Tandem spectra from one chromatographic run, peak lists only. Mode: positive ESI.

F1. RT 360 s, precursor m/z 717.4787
    152.106	4%
    173.134	4%
    227.126	7%
    245.141	4%
    337.209	4%
    419.214	6%
    713.444	4%
    714.445	12%
    715.417	13%
    717.474	100%

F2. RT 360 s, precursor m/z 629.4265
    89.061	3%
    149.128	4%
    227.127	3%
    307.268	3%
    441.303	3%
    626.387	9%
    626.885	3%
    627.396	9%
    627.872	4%
    629.424	100%

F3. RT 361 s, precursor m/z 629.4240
    89.057	2%
    95.083	2%
    227.126	2%
    307.264	5%
    609.408	2%
    626.378	8%
    626.877	3%
    627.323	2%
    627.391	12%
    629.423	100%

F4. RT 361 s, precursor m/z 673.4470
    161.133	4%
    307.264	4%
    467.322	6%
    485.324	5%
    653.419	5%
    656.453	4%
    670.395	7%
    670.904	4%
    671.416	14%
    673.449	100%

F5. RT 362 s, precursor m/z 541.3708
    213.113	2%
    227.130	1%
    279.236	2%
    307.264	3%
    521.344	1%
    538.347	1%
    538.825	2%
    539.291	3%
    539.351	12%
    541.371	100%

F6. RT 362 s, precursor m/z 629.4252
    183.067	2%
    227.127	4%
    277.151	2%
    307.263	5%
    591.316	2%
    626.391	8%
    626.875	3%
    627.396	7%
    627.862	3%
    629.422	100%

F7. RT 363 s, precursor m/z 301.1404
    107.085	11%
    159.128	8%
    163.151	6%
    173.128	8%
    180.977	7%
    237.110	7%
    266.252	10%
    283.172	7%
    292.183	8%
    301.140	100%

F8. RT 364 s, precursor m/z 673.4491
    147.081	2%
    171.102	2%
    191.135	2%
    207.140	3%
    241.212	2%
    307.265	3%
    308.265	3%
    670.406	6%
    671.404	10%
    673.450	100%

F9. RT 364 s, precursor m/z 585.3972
    133.083	1%
    144.078	1%
    287.146	2%
    307.263	6%
    558.021	2%
    582.356	1%
    583.376	5%
    583.853	2%
    583.888	1%
    585.397	100%

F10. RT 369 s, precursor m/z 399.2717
    97.099	6%
    115.958	16%
    133.098	4%
    133.969	9%
    227.126	6%
    257.047	4%
    263.125	6%
    397.217	6%
    397.290	23%
    399.269	100%

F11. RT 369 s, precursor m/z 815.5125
    184.076	2%
    215.124	2%
    375.198	2%
    523.275	1%
    551.301	2%
    729.401	3%
    811.477	2%
    812.565	1%
    813.502	2%
    815.515	100%

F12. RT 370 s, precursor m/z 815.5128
    89.056	1%
    133.084	1%
    551.314	1%
    729.402	3%
    743.418	1%
    811.501	1%
    811.567	2%
    812.565	1%
    813.495	1%
    815.514	100%

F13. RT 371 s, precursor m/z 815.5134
    177.119	1%
    227.126	1%
    243.120	1%
    287.144	1%
    435.221	1%
    729.404	3%
    811.561	2%
    812.569	1%
    813.487	1%
    815.513	100%

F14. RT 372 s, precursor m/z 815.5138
    89.060	1%
    463.252	1%
    523.270	1%
    729.401	2%
    811.511	1%
    811.559	3%
    812.484	1%
    812.550	1%
    813.501	1%
    815.515	100%

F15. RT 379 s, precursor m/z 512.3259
    89.057	26%
    133.085	28%
    177.112	26%
    327.202	14%
    328.203	8%
    509.320	29%
    509.412	10%
    509.820	16%
    510.329	14%
    512.324	100%

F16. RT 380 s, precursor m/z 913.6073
    87.043	1%
    133.084	1%
    909.549	1%
    909.648	4%
    910.501	1%
    910.650	2%
    911.491	1%
    911.535	1%
    911.653	1%
    913.608	100%

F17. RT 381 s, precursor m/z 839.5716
    133.086	1%
    184.075	1%
    215.125	1%
    539.273	1%
    835.516	1%
    835.620	2%
    836.541	1%
    836.619	1%
    837.556	4%
    839.570	100%

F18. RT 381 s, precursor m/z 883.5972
    261.038	1%
    841.514	1%
    879.578	1%
    879.651	1%
    880.523	1%
    880.666	1%
    881.510	1%
    881.571	2%
    881.651	1%
    883.597	100%

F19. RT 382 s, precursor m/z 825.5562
    89.059	1%
    125.096	1%
    184.072	1%
    783.457	1%
    821.594	2%
    822.617	1%
    823.496	1%
    823.543	1%
    823.604	1%
    825.556	100%

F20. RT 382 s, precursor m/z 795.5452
    791.592	2%
    792.606	1%
    793.479	1%
    793.531	2%
    793.590	1%
    795.544	100%

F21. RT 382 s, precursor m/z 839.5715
    133.082	1%
    293.223	1%
    835.625	1%
    836.625	1%
    837.486	1%
    837.560	3%
    839.571	100%

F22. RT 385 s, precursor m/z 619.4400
    227.925	1%
    289.943	1%
    331.955	2%
    393.972	2%
    475.989	1%
    477.989	2%
    540.006	5%
    558.017	1%
    617.422	2%
    619.439	100%

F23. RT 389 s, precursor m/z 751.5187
    751.518	100%

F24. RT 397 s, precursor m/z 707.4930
    704.543	1%
    707.492	100%

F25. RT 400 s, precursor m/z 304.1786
    85.099	49%
    160.993	27%
    178.998	44%
    203.020	15%
    204.000	15%
    205.016	38%
    213.076	16%
    249.040	72%
    293.069	45%
    304.178	100%

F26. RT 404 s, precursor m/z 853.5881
    89.057	1%
    133.086	1%
    205.013	1%
    215.132	1%
    811.487	1%
    849.561	1%
    849.649	2%
    850.519	1%
    851.539	1%
    853.587	100%

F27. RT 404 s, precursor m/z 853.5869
    89.058	1%
    109.099	1%
    249.041	1%
    732.430	1%
    849.520	1%
    849.632	2%
    850.489	1%
    850.638	1%
    851.539	1%
    853.586	100%

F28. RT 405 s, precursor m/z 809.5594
    85.101	1%
    249.050	1%
    805.451	1%
    805.597	1%
    806.520	1%
    806.618	1%
    807.436	1%
    807.473	1%
    807.546	1%
    809.560	100%

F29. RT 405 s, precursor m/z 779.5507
    283.262	1%
    475.269	2%
    775.501	3%
    775.597	2%
    775.994	3%
    776.490	2%
    777.002	2%
    777.493	2%
    777.535	2%
    779.549	100%

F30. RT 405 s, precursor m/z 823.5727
    184.077	1%
    249.041	2%
    519.296	3%
    819.497	1%
    819.554	1%
    819.615	1%
    820.523	1%
    821.025	1%
    821.568	4%
    823.577	100%

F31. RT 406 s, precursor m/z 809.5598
    253.148	1%
    659.375	1%
    767.450	1%
    805.478	1%
    805.609	1%
    806.585	1%
    807.408	1%
    807.464	1%
    807.542	1%
    809.561	100%

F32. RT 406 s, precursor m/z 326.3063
    85.100	12%
    97.096	15%
    145.102	12%
    235.090	18%
    249.041	15%
    307.271	15%
    308.267	19%
    309.275	14%
    310.280	13%
    326.308	100%

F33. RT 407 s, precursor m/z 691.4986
    133.086	2%
    205.019	2%
    387.217	6%
    542.311	2%
    687.445	3%
    687.940	11%
    688.439	5%
    688.939	2%
    689.477	4%
    691.496	100%

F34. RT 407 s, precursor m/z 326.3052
    95.086	11%
    97.064	13%
    109.099	16%
    149.090	12%
    167.109	12%
    205.010	13%
    307.262	42%
    309.276	12%
    319.159	11%
    326.307	100%

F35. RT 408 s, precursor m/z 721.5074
    89.057	1%
    184.073	1%
    249.043	1%
    681.416	1%
    703.410	1%
    718.473	1%
    718.555	1%
    719.488	1%
    719.558	1%
    721.507	100%

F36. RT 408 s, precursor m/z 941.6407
    703.905	1%
    937.683	2%
    938.595	1%
    938.695	1%
    939.574	1%
    939.621	1%
    941.639	100%

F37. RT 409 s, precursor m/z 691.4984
    133.084	1%
    205.020	2%
    283.260	2%
    387.217	2%
    687.439	2%
    687.941	9%
    688.443	5%
    688.947	2%
    689.449	2%
    691.496	100%

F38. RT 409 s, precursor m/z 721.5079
    133.084	1%
    184.073	1%
    215.125	1%
    227.126	1%
    425.146	1%
    717.556	1%
    718.553	1%
    719.439	1%
    719.480	1%
    721.508	100%

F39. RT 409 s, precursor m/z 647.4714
    89.058	2%
    133.086	3%
    205.017	1%
    221.143	1%
    283.262	1%
    643.914	11%
    644.415	9%
    644.917	3%
    645.458	4%
    647.469	100%

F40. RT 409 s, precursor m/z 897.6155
    893.548	1%
    893.668	2%
    894.577	1%
    894.670	1%
    895.512	1%
    895.605	1%
    897.613	100%

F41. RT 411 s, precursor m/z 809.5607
    805.525	1%
    805.609	3%
    806.612	1%
    807.534	1%
    809.561	100%

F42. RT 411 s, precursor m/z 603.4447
    89.059	3%
    133.085	3%
    177.111	1%
    283.264	1%
    599.890	13%
    600.391	11%
    600.890	3%
    601.356	1%
    601.427	4%
    603.445	100%

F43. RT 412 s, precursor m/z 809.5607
    805.510	1%
    805.610	1%
    806.604	1%
    807.527	1%
    809.560	100%

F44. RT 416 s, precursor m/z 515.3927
    85.100	1%
    89.059	2%
    133.084	2%
    205.017	2%
    283.260	1%
    483.191	1%
    512.340	4%
    512.835	2%
    513.372	4%
    515.391	100%

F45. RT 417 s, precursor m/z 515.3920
    89.058	4%
    133.087	2%
    177.115	1%
    205.015	2%
    283.261	2%
    293.073	1%
    512.339	4%
    512.836	2%
    513.377	3%
    515.392	100%

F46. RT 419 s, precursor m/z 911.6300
    133.088	1%
    893.518	1%
    907.606	3%
    907.680	2%
    908.600	2%
    908.687	1%
    909.540	1%
    909.599	1%
    911.628	100%

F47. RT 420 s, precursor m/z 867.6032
    283.263	1%
    740.378	1%
    849.976	1%
    863.570	1%
    863.658	2%
    864.580	2%
    864.648	1%
    865.582	2%
    867.602	100%

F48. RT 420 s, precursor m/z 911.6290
    249.041	1%
    907.595	3%
    907.677	2%
    908.608	2%
    908.681	1%
    909.598	1%
    911.629	100%

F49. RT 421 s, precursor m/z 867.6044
    89.057	1%
    215.132	1%
    863.570	2%
    863.648	2%
    864.578	2%
    864.661	1%
    865.503	1%
    865.572	1%
    865.654	1%
    867.602	100%

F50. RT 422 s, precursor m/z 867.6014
    133.088	1%
    863.568	2%
    863.656	1%
    864.531	1%
    864.558	1%
    864.590	1%
    864.640	1%
    865.588	2%
    865.641	1%
    867.603	100%

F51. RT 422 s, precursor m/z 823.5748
    184.072	1%
    819.536	1%
    819.617	1%
    820.534	2%
    820.626	1%
    821.493	1%
    821.555	1%
    823.576	100%

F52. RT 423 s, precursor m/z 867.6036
    863.568	3%
    863.647	2%
    864.574	3%
    864.654	1%
    865.590	1%
    867.602	100%

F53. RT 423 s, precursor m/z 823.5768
    819.547	2%
    819.613	2%
    820.541	2%
    820.626	1%
    821.556	1%
    823.576	100%

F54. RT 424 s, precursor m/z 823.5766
    89.059	1%
    819.543	2%
    819.629	2%
    820.547	2%
    821.483	1%
    821.553	2%
    823.575	100%

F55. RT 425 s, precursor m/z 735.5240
    283.265	1%
    733.441	1%
    733.505	2%
    735.524	100%

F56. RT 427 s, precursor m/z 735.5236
    731.493	1%
    731.574	1%
    732.490	1%
    732.573	1%
    733.496	2%
    735.523	100%

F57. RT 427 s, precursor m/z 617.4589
    283.263	8%
    284.269	3%
    393.969	4%
    477.988	4%
    540.008	8%
    577.338	3%
    613.887	10%
    614.392	10%
    615.439	3%
    617.460	100%

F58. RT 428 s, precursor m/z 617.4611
    269.937	4%
    283.262	6%
    335.164	4%
    477.989	4%
    540.005	8%
    558.014	4%
    613.888	10%
    614.386	9%
    614.895	4%
    617.459	100%

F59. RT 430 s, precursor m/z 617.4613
    331.953	3%
    393.973	4%
    475.991	4%
    477.991	5%
    540.002	8%
    558.016	5%
    613.899	5%
    614.397	3%
    615.443	5%
    617.460	100%

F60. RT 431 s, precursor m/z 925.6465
    283.261	1%
    309.281	2%
    337.098	1%
    895.512	1%
    921.572	3%
    921.694	2%
    922.011	2%
    922.584	3%
    923.586	3%
    925.645	100%

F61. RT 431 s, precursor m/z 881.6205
    205.019	1%
    283.266	1%
    309.283	3%
    311.292	1%
    312.296	1%
    877.551	2%
    877.645	2%
    878.547	1%
    879.608	2%
    881.618	100%

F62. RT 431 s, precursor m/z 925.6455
    89.060	1%
    283.265	1%
    309.283	1%
    921.573	3%
    921.690	2%
    922.010	3%
    922.548	1%
    922.597	2%
    923.615	2%
    925.645	100%

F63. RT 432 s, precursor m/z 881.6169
    283.262	1%
    309.277	2%
    877.549	3%
    877.661	1%
    878.041	1%
    878.548	2%
    878.687	1%
    879.556	2%
    879.662	1%
    881.618	100%

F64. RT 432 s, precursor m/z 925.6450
    89.061	1%
    311.291	1%
    921.577	2%
    921.692	2%
    922.003	2%
    922.583	1%
    922.691	1%
    923.625	2%
    923.702	1%
    925.644	100%

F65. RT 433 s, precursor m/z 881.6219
    309.280	1%
    311.296	1%
    467.364	1%
    877.554	2%
    877.661	3%
    878.531	2%
    878.663	1%
    879.491	1%
    879.595	2%
    881.617	100%

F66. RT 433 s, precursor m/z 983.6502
    89.059	2%
    283.265	3%
    284.269	2%
    928.562	1%
    979.688	3%
    980.626	2%
    980.693	2%
    981.633	4%
    981.679	4%
    983.651	100%

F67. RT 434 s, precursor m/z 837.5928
    283.260	1%
    833.519	2%
    833.637	1%
    834.025	1%
    834.547	1%
    834.639	1%
    835.451	1%
    835.518	2%
    835.562	1%
    837.592	100%

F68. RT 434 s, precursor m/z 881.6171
    283.263	1%
    877.547	1%
    877.671	1%
    878.033	1%
    878.562	1%
    878.602	1%
    879.474	1%
    879.556	1%
    879.601	2%
    881.618	100%

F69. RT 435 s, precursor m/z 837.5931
    309.279	1%
    311.292	1%
    651.550	1%
    833.517	2%
    833.627	1%
    834.530	1%
    834.642	1%
    834.975	1%
    835.551	2%
    837.593	100%

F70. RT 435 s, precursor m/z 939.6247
    283.266	3%
    284.269	1%
    899.535	1%
    935.585	1%
    935.698	2%
    936.598	1%
    936.668	2%
    937.595	3%
    937.700	1%
    939.626	100%

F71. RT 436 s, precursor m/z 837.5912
    283.263	1%
    311.292	1%
    651.544	1%
    833.521	1%
    833.635	1%
    834.509	1%
    834.549	1%
    835.469	1%
    835.536	2%
    837.592	100%

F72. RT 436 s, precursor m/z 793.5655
    249.040	2%
    293.067	1%
    309.279	1%
    789.498	2%
    789.613	1%
    790.515	2%
    790.613	1%
    791.553	2%
    791.972	1%
    793.564	100%

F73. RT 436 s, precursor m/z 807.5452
    184.073	1%
    283.260	1%
    284.268	2%
    551.304	1%
    768.462	1%
    803.597	1%
    804.507	1%
    805.015	1%
    805.535	1%
    807.545	100%

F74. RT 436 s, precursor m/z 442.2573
    85.101	9%
    138.032	9%
    147.035	8%
    160.045	9%
    205.016	20%
    239.236	11%
    249.039	22%
    283.264	25%
    284.273	14%
    442.258	100%

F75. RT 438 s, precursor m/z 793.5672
    89.059	1%
    133.085	1%
    283.262	1%
    309.277	1%
    557.224	1%
    790.439	1%
    790.485	1%
    790.624	1%
    791.552	2%
    793.565	100%

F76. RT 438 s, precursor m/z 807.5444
    184.073	2%
    283.265	1%
    284.267	1%
    803.523	1%
    804.474	1%
    804.510	1%
    804.594	1%
    805.021	1%
    805.530	2%
    807.545	100%

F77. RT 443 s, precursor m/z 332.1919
    85.100	21%
    147.038	14%
    204.012	13%
    205.016	30%
    213.076	29%
    249.042	48%
    283.264	81%
    284.265	13%
    293.066	29%
    332.194	100%

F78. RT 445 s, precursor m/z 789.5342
    133.085	1%
    205.017	1%
    249.039	1%
    309.276	1%
    310.285	1%
    507.278	1%
    531.298	4%
    532.298	1%
    785.589	1%
    789.534	100%

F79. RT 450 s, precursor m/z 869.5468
    89.058	2%
    177.112	1%
    311.294	27%
    312.298	3%
    865.612	6%
    866.533	2%
    866.609	5%
    867.067	13%
    867.572	17%
    869.546	100%

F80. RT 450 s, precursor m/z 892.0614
    311.294	28%
    312.298	8%
    858.561	6%
    859.060	6%
    888.540	5%
    888.572	5%
    889.077	30%
    889.586	23%
    890.079	14%
    892.061	100%

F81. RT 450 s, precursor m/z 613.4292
    612.504	1%
    613.429	100%

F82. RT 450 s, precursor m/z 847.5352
    133.086	4%
    160.045	2%
    177.112	2%
    265.164	2%
    311.294	24%
    312.295	5%
    844.522	2%
    845.056	14%
    845.553	15%
    847.532	100%

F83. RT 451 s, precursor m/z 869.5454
    89.056	4%
    309.280	4%
    311.296	26%
    312.296	7%
    836.544	3%
    865.584	23%
    866.590	14%
    867.065	21%
    867.570	15%
    869.545	100%

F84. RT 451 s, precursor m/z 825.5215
    89.059	2%
    133.086	4%
    147.036	1%
    311.294	28%
    312.299	6%
    821.563	6%
    822.584	5%
    823.038	16%
    823.545	17%
    825.518	100%

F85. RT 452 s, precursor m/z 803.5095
    89.058	2%
    133.084	3%
    177.113	2%
    243.153	2%
    311.294	31%
    312.297	9%
    800.491	2%
    801.026	14%
    801.529	13%
    803.506	100%

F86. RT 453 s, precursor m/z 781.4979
    133.085	3%
    177.113	3%
    311.294	35%
    312.298	6%
    777.553	6%
    778.485	3%
    778.538	7%
    779.013	14%
    779.514	15%
    781.491	100%

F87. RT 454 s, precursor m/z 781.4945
    89.058	4%
    133.087	2%
    204.072	2%
    311.297	23%
    312.297	6%
    777.545	9%
    778.546	6%
    779.017	15%
    779.517	16%
    781.494	100%

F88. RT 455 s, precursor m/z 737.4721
    89.059	3%
    133.086	4%
    311.294	34%
    312.298	6%
    733.517	4%
    734.468	2%
    734.532	4%
    734.987	13%
    735.489	11%
    737.467	100%

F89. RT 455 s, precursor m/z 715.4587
    89.059	7%
    133.085	6%
    177.113	4%
    311.294	49%
    312.300	9%
    704.467	3%
    712.442	3%
    712.976	11%
    713.472	9%
    715.453	100%

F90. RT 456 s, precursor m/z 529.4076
    89.057	1%
    97.100	1%
    311.291	1%
    525.379	1%
    526.381	14%
    527.386	4%
    529.407	100%

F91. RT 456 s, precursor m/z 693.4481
    89.058	3%
    133.085	4%
    221.141	3%
    311.293	38%
    312.297	7%
    689.504	3%
    690.515	7%
    690.961	15%
    691.466	10%
    693.440	100%

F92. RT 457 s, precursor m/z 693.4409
    89.058	2%
    133.084	2%
    177.111	2%
    311.295	21%
    312.298	3%
    682.448	3%
    690.490	5%
    690.964	14%
    691.466	12%
    693.440	100%

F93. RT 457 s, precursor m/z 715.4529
    89.060	3%
    133.085	2%
    311.295	30%
    312.296	5%
    682.956	2%
    704.462	3%
    712.447	2%
    712.975	14%
    713.485	12%
    715.453	100%

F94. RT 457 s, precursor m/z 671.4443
    89.058	15%
    133.086	15%
    177.111	8%
    221.140	9%
    311.294	100%
    312.299	21%
    660.433	7%
    668.419	8%
    668.943	26%
    669.445	21%

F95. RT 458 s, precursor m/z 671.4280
    89.058	2%
    133.085	3%
    177.112	2%
    311.294	23%
    312.298	4%
    660.430	3%
    668.416	2%
    668.948	13%
    669.450	9%
    671.427	100%

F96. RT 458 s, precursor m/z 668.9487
    89.059	10%
    133.084	7%
    184.073	14%
    297.281	13%
    311.295	100%
    312.296	21%
    660.943	7%
    666.439	11%
    667.430	11%
    668.950	49%

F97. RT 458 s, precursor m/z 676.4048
    147.038	24%
    160.045	19%
    204.072	15%
    311.294	76%
    312.302	16%
    672.431	42%
    672.935	65%
    673.429	41%
    673.931	20%
    676.404	100%

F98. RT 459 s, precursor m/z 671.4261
    89.059	2%
    133.086	3%
    311.294	18%
    312.297	3%
    660.441	3%
    660.946	1%
    668.425	2%
    668.947	10%
    669.449	11%
    671.427	100%

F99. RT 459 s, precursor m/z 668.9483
    89.057	11%
    184.073	15%
    297.281	12%
    311.295	100%
    312.298	27%
    643.370	12%
    665.391	10%
    666.431	16%
    667.418	25%
    668.953	34%

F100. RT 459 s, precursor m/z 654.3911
    160.043	15%
    182.060	14%
    311.292	70%
    312.299	17%
    650.406	13%
    650.921	56%
    651.416	36%
    651.914	15%
    652.414	11%
    654.389	100%

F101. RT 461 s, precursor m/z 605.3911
    89.058	5%
    133.086	4%
    177.113	3%
    311.295	28%
    312.297	9%
    602.434	19%
    602.905	6%
    603.372	4%
    603.430	9%
    605.386	100%

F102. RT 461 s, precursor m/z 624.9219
    311.294	5%
    540.006	7%
    622.028	100%
    623.031	17%

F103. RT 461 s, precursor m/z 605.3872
    89.058	1%
    133.087	3%
    232.129	2%
    311.295	17%
    312.298	4%
    594.396	2%
    602.432	11%
    602.910	8%
    603.415	7%
    605.388	100%

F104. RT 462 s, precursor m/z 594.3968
    89.057	9%
    133.082	5%
    276.154	5%
    283.262	4%
    297.280	10%
    309.275	6%
    311.295	100%
    312.297	21%
    591.367	10%
    591.863	7%

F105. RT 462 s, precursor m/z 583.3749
    89.059	3%
    133.086	4%
    177.112	2%
    311.294	20%
    312.298	6%
    580.366	2%
    580.899	4%
    581.311	1%
    581.398	6%
    583.374	100%

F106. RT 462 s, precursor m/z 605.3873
    309.279	2%
    311.294	21%
    312.296	3%
    594.902	3%
    601.426	2%
    602.429	8%
    602.465	4%
    602.903	6%
    603.421	11%
    605.388	100%

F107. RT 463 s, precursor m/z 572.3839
    89.059	15%
    133.087	11%
    177.115	7%
    188.102	9%
    254.143	6%
    311.294	100%
    312.296	25%
    569.395	26%
    569.854	8%
    570.403	12%

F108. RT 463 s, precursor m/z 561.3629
    89.059	7%
    133.084	5%
    177.112	4%
    311.294	26%
    312.297	7%
    558.410	8%
    558.881	3%
    559.393	5%
    559.853	2%
    561.361	100%

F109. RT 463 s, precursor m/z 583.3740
    89.059	2%
    133.085	2%
    311.296	18%
    312.301	4%
    572.387	2%
    580.360	2%
    580.897	5%
    581.367	3%
    581.405	3%
    583.375	100%

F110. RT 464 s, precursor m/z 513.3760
    81.070	1%
    311.294	5%
    312.295	3%
    395.368	1%
    474.288	1%
    510.348	8%
    510.844	6%
    511.357	3%
    511.397	3%
    513.378	100%

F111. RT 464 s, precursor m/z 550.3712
    85.100	9%
    89.058	10%
    133.084	7%
    177.108	6%
    232.128	6%
    311.295	100%
    312.298	27%
    313.308	7%
    547.342	8%
    548.355	8%

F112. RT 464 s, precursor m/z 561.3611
    133.089	2%
    311.295	15%
    312.298	4%
    550.371	2%
    558.346	2%
    558.406	3%
    558.881	3%
    559.349	2%
    559.392	3%
    561.362	100%

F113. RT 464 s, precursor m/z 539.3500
    89.060	3%
    133.084	9%
    177.112	5%
    221.135	3%
    311.293	30%
    312.299	6%
    528.353	3%
    536.613	2%
    537.336	4%
    539.348	100%

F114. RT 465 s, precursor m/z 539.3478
    89.058	2%
    133.085	2%
    309.277	2%
    311.295	14%
    312.299	4%
    536.619	1%
    536.863	2%
    537.334	2%
    537.375	3%
    539.348	100%

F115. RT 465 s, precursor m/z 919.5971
    311.294	2%
    312.297	2%
    915.594	2%
    915.640	3%
    916.064	1%
    916.533	1%
    916.603	1%
    916.659	2%
    917.610	1%
    919.598	100%

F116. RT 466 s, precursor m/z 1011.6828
    133.085	1%
    311.297	4%
    312.295	2%
    727.413	1%
    1007.661	2%
    1007.728	2%
    1008.653	1%
    1008.731	1%
    1009.683	1%
    1011.681	100%

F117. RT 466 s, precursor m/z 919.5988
    133.086	1%
    249.038	1%
    311.296	5%
    312.299	2%
    635.331	1%
    639.357	1%
    915.608	3%
    916.596	3%
    917.585	4%
    919.596	100%

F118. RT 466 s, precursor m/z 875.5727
    89.059	1%
    215.131	1%
    309.280	1%
    311.293	2%
    871.562	1%
    872.580	2%
    873.559	2%
    873.624	2%
    874.061	1%
    875.572	100%
